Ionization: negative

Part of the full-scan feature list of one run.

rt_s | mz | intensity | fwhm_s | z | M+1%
1065 | 731.540 | 1.9e1 | 9 | - | -
1070 | 140.896 | 2.0e1 | 7 | - | -
1073 | 763.557 | 2.2e1 | 7 | - | -
1073 | 136.910 | 2.0e1 | 4 | - | -
1073 | 818.493 | 1.9e1 | 6 | - | -
1073 | 123.902 | 1.4e1 | 5 | - | -
1075 | 543.712 | 2.0e1 | 10 | - | -
1076 | 308.850 | 2.4e1 | 4 | - | -
1076 | 584.626 | 2.3e1 | 11 | - | -
1076 | 338.857 | 2.1e1 | 8 | - | -
1077 | 556.707 | 2.0e1 | 6 | - | -
1077 | 847.476 | 2.0e1 | 5 | - | -
1078 | 486.684 | 2.3e1 | 7 | - | -
1079 | 423.735 | 2.4e1 | 12 | - | -
1079 | 278.850 | 1.9e1 | 17 | - | -
1079 | 725.547 | 1.8e1 | 8 | - | -
1079 | 751.533 | 1.5e1 | 5 | - | -
1079 | 916.405 | 1.2e1 | 7 | - | -
1081 | 333.763 | 2.3e1 | 9 | - | -
1081 | 246.805 | 1.5e1 | 12 | - | -
1082 | 148.898 | 2.3e1 | 35 | - | -
1082 | 235.924 | 1.7e1 | 15 | - | -
1084 | 187.884 | 1.7e1 | 8 | - | -
1086 | 145.897 | 2.3e1 | 13 | - | -
1086 | 404.699 | 2.2e1 | 10 | - | -
1086 | 249.810 | 2.2e1 | 23 | - | -
1086 | 184.889 | 1.6e1 | 6 | - | -
1086 | 400.705 | 1.5e1 | 15 | - | -
1087 | 407.720 | 2.1e1 | 9 | - | -
1087 | 287.756 | 1.5e1 | 11 | - | -
1087 | 163.889 | 1.5e1 | 11 | - | -
1088 | 563.636 | 2.1e1 | 13 | - | -
1088 | 430.649 | 2.0e1 | 13 | - | -
1088 | 188.890 | 1.9e1 | 11 | - | -
1088 | 571.600 | 1.5e1 | 8 | - | -
1088 | 403.703 | 1.2e1 | 6 | - | -
1089 | 213.821 | 1.4e1 | 12 | - | -
1089 | 673.593 | 1.1e1 | 13 | - | -
1090 | 670.557 | 1.8e1 | 7 | - | -
1090 | 742.507 | 1.3e1 | 7 | - | -
1092 | 429.645 | 2.1e1 | 9 | - | -
1092 | 454.675 | 1.5e1 | 6 | - | -
1092 | 240.859 | 1.0e1 | 8 | - | -
1093 | 245.813 | 1.9e1 | 17 | - | -
1093 | 401.718 | 1.6e1 | 7 | - | -
1093 | 538.723 | 1.5e1 | 9 | - | -
1093 | 354.723 | 1.3e1 | 17 | - | -
1093 | 312.784 | 8.3e0 | 5 | - | -
1094 | 552.602 | 1.0e1 | 5 | - | -
1095 | 504.618 | 1.9e1 | 9 | - | -
1095 | 142.897 | 1.9e1 | 7 | - | -
1095 | 122.971 | 1.8e1 | 11 | - | -
1095 | 505.610 | 1.3e1 | 4 | - | -
1095 | 248.810 | 9.1e0 | 6 | - | -
1096 | 440.668 | 1.5e1 | 8 | - | -
1096 | 587.543 | 1.2e1 | 8 | - | -
1097 | 215.829 | 2.1e1 | 8 | - | -
1098 | 318.747 | 1.2e1 | 7 | - | -
1098 | 137.012 | 9.1e0 | 11 | - | -
1098 | 589.572 | 8.1e0 | 12 | - | -
1099 | 357.721 | 2.1e1 | 12 | - | -
1100 | 391.698 | 1.5e1 | 7 | - | -
1100 | 712.528 | 1.2e1 | 7 | - | -
1100 | 166.891 | 1.1e1 | 16 | - | -
1100 | 501.604 | 6.1e0 | 9 | - | -
1101 | 307.852 | 1.9e1 | 10 | - | -
1101 | 215.820 | 1.7e1 | 8 | - | -
1101 | 309.777 | 1.6e1 | 7 | - | -
1101 | 454.674 | 1.6e1 | 6 | - | -
1102 | 310.785 | 2.5e1 | 8 | - | -
1102 | 392.824 | 2.3e1 | 10 | - | -
1102 | 453.679 | 1.8e1 | 16 | - | -
1102 | 498.719 | 1.2e1 | 7 | - | -
1102 | 700.484 | 9.1e0 | 7 | - | -
1102 | 325.745 | 8.1e0 | 7 | - | -
1102 | 372.711 | 7.8e0 | 7 | - | -
1103 | 306.877 | 9.6e0 | 8 | - | -
1103 | 187.889 | 9.6e0 | 7 | - | -
1104 | 716.572 | 7.6e0 | 9 | - | -
1104 | 512.593 | 7.5e0 | 9 | - | -
1105 | 507.605 | 1.5e1 | 7 | - | -
1105 | 103.917 | 1.4e1 | 7 | - | -
1105 | 260.822 | 1.3e1 | 17 | - | -
1106 | 393.832 | 1.3e1 | 9 | - | -
1106 | 518.589 | 1.2e1 | 10 | - | -
1106 | 455.679 | 1.2e1 | 6 | - | -
1106 | 246.852 | 1.1e1 | 10 | - | -
1106 | 355.722 | 8.1e0 | 10 | - | -
1107 | 220.831 | 2.0e1 | 8 | - | -
1107 | 392.830 | 1.8e1 | 7 | - | -
1107 | 365.720 | 1.7e1 | 9 | - | -
1107 | 214.825 | 1.6e1 | 9 | - | -
1107 | 452.670 | 1.5e1 | 13 | - | -
1108 | 233.815 | 7.1e0 | 8 | - | -
1109 | 192.884 | 1.2e1 | 11 | - | -
1109 | 378.708 | 8.1e0 | 6 | - | -
1109 | 725.555 | 5.9e0 | 9 | - | -
1110 | 180.857 | 1.1e1 | 6 | - | -
1111 | 358.716 | 1.6e1 | 13 | - | -
1111 | 244.858 | 1.5e1 | 17 | - | -
1111 | 257.825 | 1.0e1 | 7 | - | -
1112 | 184.890 | 1.1e1 | 4 | - | -
1112 | 222.818 | 6.1e0 | 8 | - | -
1113 | 523.613 | 1.7e1 | 6 | - | -
1113 | 433.651 | 1.2e1 | 12 | - | -
1113 | 538.729 | 1.1e1 | 6 | - | -
1113 | 541.704 | 7.1e0 | 8 | - | -
1114 | 190.886 | 1.2e1 | 10 | - | -
1114 | 187.894 | 6.1e0 | 8 | - | -
1115 | 360.710 | 1.9e1 | 12 | - | -
1115 | 102.949 | 1.9e1 | 15 | - | -
1115 | 220.825 | 1.0e1 | 10 | - | -
1115 | 447.762 | 7.9e0 | 6 | - | -
1115 | 303.857 | 7.1e0 | 5 | - | -
1115 | 179.856 | 4.2e0 | 8 | - | -
1116 | 361.706 | 1.5e1 | 12 | - | -
1116 | 396.825 | 1.0e1 | 8 | - | -
1118 | 362.723 | 2.0e1 | 7 | - | -
1118 | 391.816 | 1.2e1 | 10 | - | -
1118 | 305.867 | 8.1e0 | 6 | - | -
1119 | 521.663 | 1.2e1 | 5 | - | -
1119 | 166.890 | 9.1e0 | 26 | - | -
1119 | 508.595 | 5.1e0 | 6 | - | -
1120 | 394.829 | 1.7e1 | 10 | - | -
1121 | 391.830 | 1.1e1 | 7 | - | -
1122 | 449.674 | 1.5e1 | 6 | - | -
1122 | 359.717 | 1.5e1 | 9 | - | -
1122 | 214.829 | 1.1e1 | 12 | - | -
1122 | 401.800 | 1.0e1 | 5 | - | -
1122 | 356.718 | 6.1e0 | 9 | - | -
1123 | 298.785 | 1.5e1 | 15 | - | -
1124 | 122.967 | 1.8e1 | 6 | - | -
1124 | 142.895 | 1.7e1 | 37 | - | -
1124 | 137.007 | 1.5e1 | 14 | - | -
1124 | 362.711 | 1.3e1 | 11 | - | -
1124 | 319.752 | 8.1e0 | 13 | - | -
1125 | 148.899 | 1.3e1 | 9 | - | -
1125 | 103.918 | 8.1e0 | 11 | - | -
1125 | 187.889 | 7.5e0 | 8 | - | -
1125 | 243.851 | 6.4e0 | 9 | - | -
1125 | 334.767 | 6.4e0 | 14 | - | -
1126 | 402.699 | 8.1e0 | 5 | - | -
1126 | 388.836 | 8.1e0 | 5 | - | -
1128 | 248.860 | 1.0e1 | 5 | - | -
1128 | 404.708 | 9.1e0 | 7 | - | -
1129 | 144.891 | 2.1e1 | 14 | - | -
1129 | 310.783 | 1.8e1 | 12 | - | -
1129 | 220.833 | 1.0e1 | 7 | - | -
1129 | 244.862 | 1.0e1 | 6 | - | -
1129 | 260.816 | 9.8e0 | 8 | - | -
1129 | 320.754 | 9.1e0 | 7 | - | -
1129 | 448.750 | 8.1e0 | 12 | - | -
1129 | 309.847 | 4.9e0 | 6 | - | -
1130 | 296.786 | 1.2e1 | 6 | - | -
1130 | 521.621 | 9.1e0 | 8 | - | -
1130 | 289.756 | 8.1e0 | 11 | - | -
1132 | 174.869 | 5.5e0 | 10 | - | -
1132 | 356.722 | 5.1e0 | 4 | - | -
1133 | 628.651 | 7.1e0 | 8 | - | -
1133 | 535.701 | 7.0e0 | 4 | - | -
1134 | 300.783 | 1.9e1 | 7 | - | -
1134 | 534.715 | 5.1e0 | 7 | - | -
1134 | 462.661 | 4.2e0 | 6 | - | -
1135 | 310.779 | 1.8e1 | 11 | - | -
1135 | 299.778 | 1.4e1 | 8 | - | -
1135 | 359.715 | 1.3e1 | 6 | - | -
1135 | 442.670 | 9.7e0 | 8 | - | -
1135 | 288.795 | 4.1e0 | 7 | - | -
1136 | 190.884 | 1.0e1 | 15 | - | -
1136 | 187.883 | 8.1e0 | 11 | - | -
1136 | 503.609 | 7.1e0 | 10 | - | -
1137 | 401.811 | 6.1e0 | 7 | - | -
1137 | 676.584 | 5.1e0 | 12 | - | -
1138 | 220.828 | 1.8e1 | 5 | - | -
1138 | 146.935 | 1.0e1 | 7 | - | -
1138 | 101.966 | 4.1e0 | 8 | - | -
1139 | 448.668 | 1.6e1 | 7 | - | -
1139 | 450.673 | 1.1e1 | 13 | - | -
1139 | 218.827 | 1.1e1 | 12 | - | -
1140 | 102.946 | 1.7e1 | 28 | - | -
1140 | 240.864 | 1.2e1 | 13 | - | -
1140 | 446.676 | 1.2e1 | 8 | - | -
1140 | 296.795 | 1.1e1 | 13 | - | -
1140 | 176.851 | 1.0e1 | 17 | - | -
1140 | 410.783 | 5.1e0 | 10 | - | -
1140 | 686.599 | 4.1e0 | 7 | - | -
1141 | 365.724 | 9.1e0 | 8 | - | -
1141 | 461.688 | 6.1e0 | 6 | - | -
1141 | 354.713 | 4.1e0 | 8 | - | -
1142 | 122.969 | 1.4e1 | 18 | - | -
1142 | 360.726 | 1.4e1 | 11 | - | -
1143 | 145.897 | 1.4e1 | 8 | - | -
1143 | 447.745 | 8.3e0 | 9 | - | -
1143 | 212.829 | 5.1e0 | 11 | - | -
1144 | 298.792 | 1.3e1 | 12 | - | -
1144 | 299.785 | 1.2e1 | 6 | - | -
1144 | 243.860 | 7.4e0 | 7 | - | -
1145 | 300.780 | 1.7e1 | 6 | - | -
1145 | 178.850 | 1.0e1 | 6 | - | -
1145 | 453.685 | 6.1e0 | 9 | - | -
